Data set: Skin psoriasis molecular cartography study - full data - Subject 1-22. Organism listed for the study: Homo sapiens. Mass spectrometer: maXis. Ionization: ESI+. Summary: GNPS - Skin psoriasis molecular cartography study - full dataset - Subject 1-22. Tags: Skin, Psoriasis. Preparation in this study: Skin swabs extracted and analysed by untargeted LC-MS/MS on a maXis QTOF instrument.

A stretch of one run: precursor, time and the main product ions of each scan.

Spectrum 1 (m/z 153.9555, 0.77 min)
89.9354 9
90.9469 62
93.0328 83
131.0007 100
134.9735 77
135.9430 68
153.9566 85

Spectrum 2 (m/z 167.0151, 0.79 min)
84.9593 35
95.0511 30
130.9675 100
138.9729 44
142.9843 41
143.9999 34
144.9599 46
162.0042 43

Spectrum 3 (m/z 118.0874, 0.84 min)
99.0442 27
118.0871 100

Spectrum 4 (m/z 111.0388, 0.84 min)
87.0019 100
88.0208 77
99.0204 26
99.1015 30
100.0120 94

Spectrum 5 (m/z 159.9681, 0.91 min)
97.9707 20
112.9522 20
136.9460 23
143.1018 8
159.9688 100

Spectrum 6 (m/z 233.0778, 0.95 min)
148.9198 62
181.9017 44
197.1144 26
217.1077 100
217.1476 38
218.0713 21

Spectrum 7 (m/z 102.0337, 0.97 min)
88.0228 100
89.0197 47
97.0273 86
100.0299 44

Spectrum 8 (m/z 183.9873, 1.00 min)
88.9315 30
97.9728 38
113.9624 21
115.9639 23
125.0604 31
130.9711 5
131.9741 22
132.9763 33
141.9597 66
142.9641 6
143.9785 30
148.9779 26
155.0736 19
156.1300 22
159.9685 100
160.9729 15
160.9821 26
162.0093 36
165.0900 19
167.1146 24
177.9737 13
179.8136 12

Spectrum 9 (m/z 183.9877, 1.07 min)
84.9593 26
97.0619 42
97.9669 53
102.9720 25
113.9709 15
114.9599 23
115.9682 34
123.0831 47
124.0444 29
125.0694 33
130.9689 34
131.1054 9
131.9760 38
137.0974 29
141.9586 47
147.9654 21
156.1424 33
159.9683 100
165.0829 20
166.0934 34
167.1069 27
168.2009 35

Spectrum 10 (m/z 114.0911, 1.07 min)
114.0579 27
114.0915 100
114.1073 35

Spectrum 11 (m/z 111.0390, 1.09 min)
77.9984 31
87.0033 35
96.0052 78
99.0120 100
100.0319 39

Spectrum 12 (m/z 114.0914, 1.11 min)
92.0365 20
106.0243 25
114.0930 100

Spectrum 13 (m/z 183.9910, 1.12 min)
74.9527 12
90.9488 10
97.9731 27
112.9545 20
113.9659 28
114.9322 10
114.9535 12
123.0787 35
130.9712 17
141.0453 22
141.9584 31
148.9926 17
159.9688 100
160.9736 20
161.9682 43
165.0855 21
177.9870 11

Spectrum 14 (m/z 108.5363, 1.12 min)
97.5112 33
98.5131 100
99.5156 53
99.9663 9

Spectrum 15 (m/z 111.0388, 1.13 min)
79.0169 92
88.0269 100
96.0069 85
97.0247 80
97.1089 46
98.8781 46
99.0135 98
99.0343 20
105.0159 97

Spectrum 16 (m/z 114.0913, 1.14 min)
114.0924 100

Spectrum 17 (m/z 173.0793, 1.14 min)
111.0840 33
128.0168 37
142.9832 56
157.1228 58
173.0803 100

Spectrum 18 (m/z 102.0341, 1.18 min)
79.0183 100
84.9611 37
88.0220 94
97.0308 58
97.1304 9

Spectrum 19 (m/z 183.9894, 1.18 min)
88.9315 37
94.9834 21
95.9604 24
97.9700 45
112.9545 34
113.9615 32
114.9535 28
115.9639 37
125.0627 29
125.9825 5
126.8610 11
131.9754 34
141.9576 32
142.9688 34
148.9792 28
151.0720 14
154.9498 33
159.9683 100
160.8348 17
160.9685 37
165.0906 24
177.9922 20

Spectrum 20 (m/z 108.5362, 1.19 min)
87.0054 84
90.9469 64
96.0091 84
97.9590 90
103.0567 100
105.1316 40

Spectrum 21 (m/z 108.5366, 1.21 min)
87.0030 19
89.5061 33
95.5092 32
97.5166 29
98.5122 100
102.4442 8
105.2356 9

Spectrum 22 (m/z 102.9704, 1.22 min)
79.0184 42
88.0233 100
89.0253 30
91.0265 27

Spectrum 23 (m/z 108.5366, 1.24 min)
87.0039 68
97.5120 56
98.5110 100

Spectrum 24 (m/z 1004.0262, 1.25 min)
123.1161 5
421.0772 20
477.6964 13
622.0669 11
627.5976 11
847.6758 9
850.6012 8
882.0029 18
882.7825 13
913.0726 15
919.8069 10
941.0054 7
943.9997 100
944.6312 7
945.0034 13
947.4072 5

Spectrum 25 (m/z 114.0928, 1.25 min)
82.5379 52
114.0915 100

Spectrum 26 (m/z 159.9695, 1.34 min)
84.9574 38
97.9628 43
100.0735 35
141.0923 29
141.9615 69
142.0621 44
147.0526 43
157.9109 28
159.9698 100

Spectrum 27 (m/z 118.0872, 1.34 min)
102.0299 16
118.0869 100

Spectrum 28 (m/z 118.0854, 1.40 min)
118.0345 26
118.0864 100

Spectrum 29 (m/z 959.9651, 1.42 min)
271.0322 11
290.2823 18
311.6966 2
414.8872 13
436.9746 18
469.9764 22
485.1725 20
489.6800 8
552.7968 16
578.8600 8
763.7007 19
798.4450 19
802.8945 16
805.9730 25
852.8984 12
888.3194 11
940.9747 15
944.5577 13
958.0099 17
958.0715 10
959.9647 100

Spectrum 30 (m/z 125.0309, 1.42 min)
88.9858 42
125.0341 100

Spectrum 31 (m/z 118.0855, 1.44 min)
91.0568 32
118.0877 100

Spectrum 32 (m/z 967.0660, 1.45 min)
196.1053 15
268.9254 19
311.1284 24
317.9363 26
319.9279 6
373.1641 30
442.9333 14
504.2511 28
538.7393 11
543.9427 19
545.9429 18
599.6921 16
643.1917 8
648.6938 10
677.9681 20
681.4666 11
734.9749 14
789.9800 16
790.0192 20
808.0458 13
810.6870 14
881.0586 18
922.0012 100
922.1899 22
922.7575 11
922.8058 20
923.0041 45
928.0974 14
961.9460 14

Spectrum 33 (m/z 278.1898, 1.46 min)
91.0571 36
117.0754 32
171.1736 26
205.0864 36
217.1093 32
217.9538 21
218.0829 38
218.9675 29
233.1435 39
247.9523 11
278.1903 100

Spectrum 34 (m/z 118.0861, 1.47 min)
99.0600 25
118.0870 100

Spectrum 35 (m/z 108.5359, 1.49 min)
89.9637 55
97.5109 41
98.0141 73
98.5112 100
100.0458 18

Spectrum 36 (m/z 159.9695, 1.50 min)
97.9669 35
131.9741 18
141.9649 50
143.0758 60
159.9681 100

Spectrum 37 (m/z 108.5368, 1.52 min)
87.0054 88
87.0592 8
96.0071 29
97.5128 25
98.5128 100
99.2421 4

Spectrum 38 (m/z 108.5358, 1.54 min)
87.0054 32
90.9582 25
98.5109 100
98.8108 18
99.0085 12

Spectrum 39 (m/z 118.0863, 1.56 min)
86.8163 48
86.8626 17
94.2813 28
95.1403 5
107.5196 47
118.0844 100

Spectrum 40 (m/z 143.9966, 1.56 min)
84.9574 19
110.9017 48
120.9791 67
125.9922 100
128.0189 85
138.9376 31
